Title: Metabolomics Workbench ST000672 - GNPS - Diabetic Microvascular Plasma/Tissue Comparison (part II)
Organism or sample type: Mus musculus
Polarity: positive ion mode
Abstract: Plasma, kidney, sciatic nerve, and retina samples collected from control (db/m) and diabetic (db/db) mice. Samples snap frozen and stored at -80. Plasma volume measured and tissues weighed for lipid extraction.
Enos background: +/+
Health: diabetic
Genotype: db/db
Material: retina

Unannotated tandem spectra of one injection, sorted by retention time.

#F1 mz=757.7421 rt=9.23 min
moz = np.array([83.0870, 100.1133, 337.2419, 338.2452, 552.5049, 574.4879, 697.5847, 698.4798, 757.7409])
relInt = np.array([2, 28, 4, 3, 1, 2, 10, 3, 100])

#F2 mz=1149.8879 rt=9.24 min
moz = np.array([1048.7687, 1149.8783])
relInt = np.array([100, 12])

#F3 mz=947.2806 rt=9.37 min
moz = np.array([59.0637, 184.0722, 185.0733, 550.3320, 651.5389, 652.5406, 816.6473, 943.7435, 944.6890, 947.2828])
relInt = np.array([4, 26, 1, 1, 2, 2, 2, 2, 4, 100])

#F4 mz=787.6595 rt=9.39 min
moz = np.array([184.0731, 185.0768, 397.2899, 646.4900, 727.4837, 728.5127, 769.6493])
relInt = np.array([100, 10, 5, 8, 4, 3, 6])

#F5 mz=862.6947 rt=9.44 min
moz = np.array([184.0734, 517.4230, 589.4744, 623.4938, 743.6208, 760.5945, 761.5839, 804.6868, 845.7299, 862.6848])
relInt = np.array([25, 16, 6, 12, 7, 9, 48, 6, 6, 100])

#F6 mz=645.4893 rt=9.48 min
moz = np.array([175.1487, 197.0797, 237.1123, 459.2962, 460.2843, 463.3914, 543.4927, 613.4512, 627.4647, 645.4858])
relInt = np.array([2, 19, 2, 1, 3, 2, 1, 1, 3, 100])

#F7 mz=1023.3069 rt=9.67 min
moz = np.array([59.0636, 184.0721, 839.6840, 840.6783, 963.6900, 964.6840, 974.7523, 975.7397, 997.7557, 1023.2992])
relInt = np.array([2, 7, 5, 2, 2, 4, 2, 1, 2, 100])

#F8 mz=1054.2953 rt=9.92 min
moz = np.array([184.0720, 221.0836, 281.0488, 295.1003, 341.0128, 355.0695, 369.1231, 429.0870, 503.0999, 1054.2874])
relInt = np.array([2, 2, 4, 2, 2, 11, 1, 5, 5, 100])

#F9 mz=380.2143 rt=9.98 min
moz = np.array([88.1135, 102.1287, 195.1157, 201.0505, 259.9557, 279.0922, 319.8859, 339.1548, 363.3095, 380.2187])
relInt = np.array([17, 100, 9, 20, 18, 71, 18, 14, 16, 71])

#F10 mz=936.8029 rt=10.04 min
moz = np.array([59.0634, 184.0732, 751.5618, 834.5941, 835.6050, 851.6996, 851.7272, 876.5118, 878.5520, 901.7566])
relInt = np.array([66, 29, 26, 21, 100, 63, 20, 20, 82, 38])

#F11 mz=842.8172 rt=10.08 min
moz = np.array([184.0751, 657.5482, 657.5862, 751.7124, 757.5545, 769.7355, 784.5582, 784.5913, 824.5575, 842.8109])
relInt = np.array([1, 1, 1, 1, 2, 1, 1, 2, 1, 100])

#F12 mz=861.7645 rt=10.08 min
moz = np.array([59.0635, 184.0737, 605.2922, 676.6308, 760.5853, 762.6121, 788.6147, 801.4653, 801.5632, 861.7549])
relInt = np.array([5, 3, 1, 1, 16, 1, 1, 1, 1, 100])

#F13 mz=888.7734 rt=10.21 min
moz = np.array([59.0643, 573.4920, 575.4966, 582.8395, 583.8322, 599.5033, 602.5190, 787.6038, 828.7001, 888.7737])
relInt = np.array([2, 2, 6, 3, 2, 2, 2, 2, 2, 100])

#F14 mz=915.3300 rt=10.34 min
moz = np.array([609.8630, 610.8716, 611.8773, 612.8832, 613.8883, 614.8926, 915.3295])
relInt = np.array([5, 39, 42, 27, 10, 2, 100])

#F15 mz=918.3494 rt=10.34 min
moz = np.array([612.8839, 613.8894, 614.8964, 918.3475])
relInt = np.array([18, 76, 18, 100])

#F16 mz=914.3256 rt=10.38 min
moz = np.array([608.8595, 609.8643, 610.8707, 611.8769, 612.8830, 613.8896, 614.8909, 911.4021, 914.3219])
relInt = np.array([5, 45, 49, 40, 25, 12, 2, 1, 100])

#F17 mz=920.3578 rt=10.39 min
moz = np.array([612.8823, 613.8895, 614.8926, 615.8951, 616.8994, 917.4049, 920.3473])
relInt = np.array([2, 25, 48, 49, 4, 2, 100])

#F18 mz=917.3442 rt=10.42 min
moz = np.array([611.8771, 612.8823, 613.8884, 614.8943, 914.4122, 917.3405])
relInt = np.array([24, 83, 65, 16, 4, 100])

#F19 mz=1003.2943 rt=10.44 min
moz = np.array([102.1279, 103.1323, 184.0726, 918.2741, 920.2837, 921.2913, 959.2775, 1000.2191, 1003.2832])
relInt = np.array([42, 6, 19, 26, 3, 86, 3, 3, 100])

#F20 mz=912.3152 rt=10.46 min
moz = np.array([606.8412, 607.8510, 608.8578, 609.8641, 610.8717, 611.8746, 612.8832, 613.8864, 912.3116])
relInt = np.array([1, 19, 23, 20, 13, 11, 6, 3, 100])

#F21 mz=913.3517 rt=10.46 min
moz = np.array([607.8491, 608.8573, 609.8630, 610.8695, 611.8784, 612.8845, 613.8875])
relInt = np.array([8, 81, 100, 88, 57, 37, 14])

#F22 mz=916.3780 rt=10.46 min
moz = np.array([610.8705, 611.8776, 612.8837, 613.8901, 614.8928])
relInt = np.array([11, 100, 90, 38, 5])

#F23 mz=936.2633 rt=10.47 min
moz = np.array([591.5266, 613.8935, 614.8908, 615.8943, 630.9010, 630.9276, 631.9424, 878.5611, 923.3017, 936.2535])
relInt = np.array([1, 3, 1, 3, 1, 2, 3, 3, 10, 100])

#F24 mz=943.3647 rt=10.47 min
moz = np.array([59.0634, 882.9131, 943.3614])
relInt = np.array([3, 5, 100])

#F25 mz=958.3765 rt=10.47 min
moz = np.array([59.0628, 700.5236, 958.3700])
relInt = np.array([5, 1, 100])

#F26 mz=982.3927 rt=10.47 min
moz = np.array([637.5460, 695.5035, 696.5099, 697.5225, 719.5627, 725.5444, 922.3076, 924.3069, 964.6876, 965.7159])
relInt = np.array([17, 39, 42, 46, 18, 20, 30, 100, 31, 38])

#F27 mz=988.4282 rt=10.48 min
moz = np.array([88.0785, 88.1128, 89.1140, 830.7231, 922.2930, 930.7614, 988.4252])
relInt = np.array([1, 11, 1, 1, 1, 4, 100])

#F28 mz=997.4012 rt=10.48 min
moz = np.array([651.5132, 915.2310, 929.7463, 929.7631, 937.1617, 937.6371, 938.6876, 939.2672, 962.6787, 997.4113])
relInt = np.array([2, 2, 4, 3, 2, 2, 3, 2, 2, 100])

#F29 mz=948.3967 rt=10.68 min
moz = np.array([184.0723, 611.8726, 612.8854, 613.8961, 642.9335, 643.9312, 644.9418, 645.9454, 825.8229, 948.3926])
relInt = np.array([2, 9, 12, 4, 3, 28, 24, 6, 5, 100])

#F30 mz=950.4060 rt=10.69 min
moz = np.array([612.8777, 613.8893, 644.9496, 645.9462, 646.9493, 826.8145, 950.3998])
relInt = np.array([1, 16, 2, 36, 3, 1, 100])

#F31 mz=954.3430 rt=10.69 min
moz = np.array([577.5096, 607.5621, 608.5694, 609.5714, 651.5370, 652.5314, 653.5458, 936.8136, 937.8105, 954.3545])
relInt = np.array([7, 49, 90, 21, 7, 41, 9, 13, 17, 100])

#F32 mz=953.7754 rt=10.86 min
moz = np.array([102.1288, 871.7689, 953.7712])
relInt = np.array([4, 100, 54])

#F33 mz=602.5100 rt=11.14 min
moz = np.array([88.1131, 212.1212, 385.3225, 417.2454, 525.2123, 602.5168])
relInt = np.array([59, 4, 4, 4, 6, 100])

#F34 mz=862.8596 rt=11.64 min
moz = np.array([533.5292, 547.5405, 561.5604, 563.5751, 589.5922, 591.6052, 761.5808, 862.8564])
relInt = np.array([23, 3, 3, 4, 8, 90, 4, 100])

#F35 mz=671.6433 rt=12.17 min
moz = np.array([123.1166, 281.1410, 551.4942, 556.3855, 573.4812, 611.3528, 635.1011, 654.3797, 669.5069, 671.6418])
relInt = np.array([2, 1, 1, 1, 2, 1, 2, 1, 1, 100])

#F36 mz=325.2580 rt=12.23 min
moz = np.array([84.0820, 88.1136, 208.1700, 223.1066, 238.1556, 242.1859, 264.9893, 266.1846, 283.1751, 325.2601])
relInt = np.array([5, 100, 5, 11, 13, 10, 11, 4, 4, 65])

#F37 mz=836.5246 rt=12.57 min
moz = np.array([184.0724, 651.5326, 695.5008, 836.5320])
relInt = np.array([7, 68, 19, 100])

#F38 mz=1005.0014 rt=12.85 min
moz = np.array([619.5985, 647.6309, 675.6621, 677.6778, 689.6408, 717.6727, 987.9658, 1004.9897])
relInt = np.array([68, 63, 16, 78, 11, 13, 15, 100])

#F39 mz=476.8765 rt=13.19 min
moz = np.array([88.1102, 356.9431, 372.9364, 416.8515, 416.9135, 416.9823, 417.0662, 417.1527, 432.9614, 459.2773])
relInt = np.array([48, 26, 27, 95, 29, 100, 29, 76, 29, 50])

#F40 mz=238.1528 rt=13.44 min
moz = np.array([84.0820, 88.1135, 98.9759, 112.0511, 154.0975, 160.0348, 196.1086, 196.1437, 221.1517, 238.1549])
relInt = np.array([7, 100, 8, 4, 8, 4, 7, 13, 11, 47])

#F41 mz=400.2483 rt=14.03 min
moz = np.array([88.1133, 102.1291, 271.1539, 339.9661, 383.2798, 400.2506])
relInt = np.array([100, 4, 18, 5, 20, 57])

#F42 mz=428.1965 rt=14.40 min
moz = np.array([60.0834, 88.1132, 102.1290, 185.1151, 271.1547, 299.1491, 323.9490, 343.1321, 367.9563, 428.1973])
relInt = np.array([4, 75, 100, 4, 20, 7, 6, 3, 6, 76])

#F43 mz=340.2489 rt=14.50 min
moz = np.array([88.1134, 102.1284, 211.0970, 219.9668, 253.1659, 280.0580, 280.0932, 305.2440, 323.2065, 340.2525])
relInt = np.array([38, 84, 21, 11, 13, 9, 8, 8, 12, 100])

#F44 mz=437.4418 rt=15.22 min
moz = np.array([88.1133, 102.1284, 149.0235, 256.9638, 350.3405, 377.1971, 377.2512, 392.2852, 420.3204, 437.4455])
relInt = np.array([100, 5, 11, 13, 17, 18, 7, 14, 6, 77])

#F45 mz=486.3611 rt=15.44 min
moz = np.array([59.0636, 88.1132, 102.1297, 132.1412, 217.9684, 399.2509, 426.0235, 469.4120, 486.3541])
relInt = np.array([3, 26, 4, 2, 1, 3, 3, 1, 100])

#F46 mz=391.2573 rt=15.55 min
moz = np.array([149.0235, 167.0340, 279.1590])
relInt = np.array([100, 12, 8])

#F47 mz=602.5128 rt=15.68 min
moz = np.array([88.1131, 212.1175, 417.2592, 507.1561, 525.2195, 537.2515, 585.4429, 602.5101])
relInt = np.array([42, 11, 2, 2, 5, 2, 3, 100])

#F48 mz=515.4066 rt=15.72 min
moz = np.array([88.1133, 102.1290, 143.0163, 161.0278, 329.2112, 357.1421, 413.2625, 414.2717, 437.2133, 455.2256])
relInt = np.array([100, 51, 78, 12, 85, 14, 33, 39, 15, 59])

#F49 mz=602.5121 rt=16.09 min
moz = np.array([88.1129, 212.1172, 416.2529, 417.2595, 441.3810, 525.2136, 537.2468, 542.2825, 567.2957, 602.5148])
relInt = np.array([36, 9, 2, 4, 2, 2, 2, 2, 2, 100])

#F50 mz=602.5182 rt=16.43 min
moz = np.array([88.1131, 212.1180, 384.3156, 385.3217, 416.2550, 417.2641, 525.2300, 567.4395, 602.5168])
relInt = np.array([34, 7, 2, 2, 2, 2, 1, 2, 100])

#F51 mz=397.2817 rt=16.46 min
moz = np.array([88.1140, 102.1281, 155.0312, 173.0429, 232.9624, 258.9402, 276.9513, 285.1658, 310.2390, 336.9752])
relInt = np.array([80, 73, 69, 68, 55, 54, 74, 96, 58, 100])

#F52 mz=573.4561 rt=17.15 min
moz = np.array([59.0628, 88.1113, 356.2908, 412.3433, 413.2681, 415.2737, 453.1846, 513.1936, 513.2450, 538.4898])
relInt = np.array([100, 6, 11, 10, 13, 6, 20, 21, 7, 13])

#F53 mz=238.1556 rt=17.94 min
moz = np.array([84.0822, 88.1139, 98.9764, 136.9226, 154.0975, 155.0811, 196.1070, 196.1422, 221.1550, 238.1548])
relInt = np.array([9, 100, 9, 4, 4, 4, 8, 12, 9, 45])

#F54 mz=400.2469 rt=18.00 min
moz = np.array([88.1134, 121.0644, 165.0912, 257.9683, 271.1541, 339.9721, 383.2789, 400.2480])
relInt = np.array([100, 5, 5, 3, 31, 13, 34, 61])

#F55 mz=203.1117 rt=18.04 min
moz = np.array([82.9994, 101.0105, 102.0936, 119.0201, 143.0182, 143.0569, 161.0620, 185.0788, 186.1150, 203.1118])
relInt = np.array([100, 80, 6, 6, 15, 81, 11, 7, 5, 43])

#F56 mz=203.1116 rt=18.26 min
moz = np.array([82.9991, 101.0087, 102.0921, 125.0259, 143.0193, 143.0554, 161.0654, 185.0808, 186.1115, 203.1120])
relInt = np.array([100, 78, 6, 6, 13, 94, 6, 4, 6, 36])

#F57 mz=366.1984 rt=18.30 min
moz = np.array([88.1129, 201.0465, 223.1045, 279.0931, 282.1827, 324.1991, 349.3036, 366.1984])
relInt = np.array([44, 14, 11, 100, 5, 3, 3, 34])

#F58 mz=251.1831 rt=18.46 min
moz = np.array([102.1284, 112.9230, 121.0285, 149.0238, 172.9396, 177.0546, 205.1234, 214.9544, 233.1192, 251.1813])
relInt = np.array([23, 15, 14, 100, 14, 26, 17, 43, 13, 67])

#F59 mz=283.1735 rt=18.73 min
moz = np.array([102.9687, 114.9623, 162.9886, 163.0253, 171.0246, 196.1463, 223.0123, 223.0479, 223.0843, 227.0859])
relInt = np.array([100, 54, 57, 61, 22, 12, 11, 26, 19, 16])
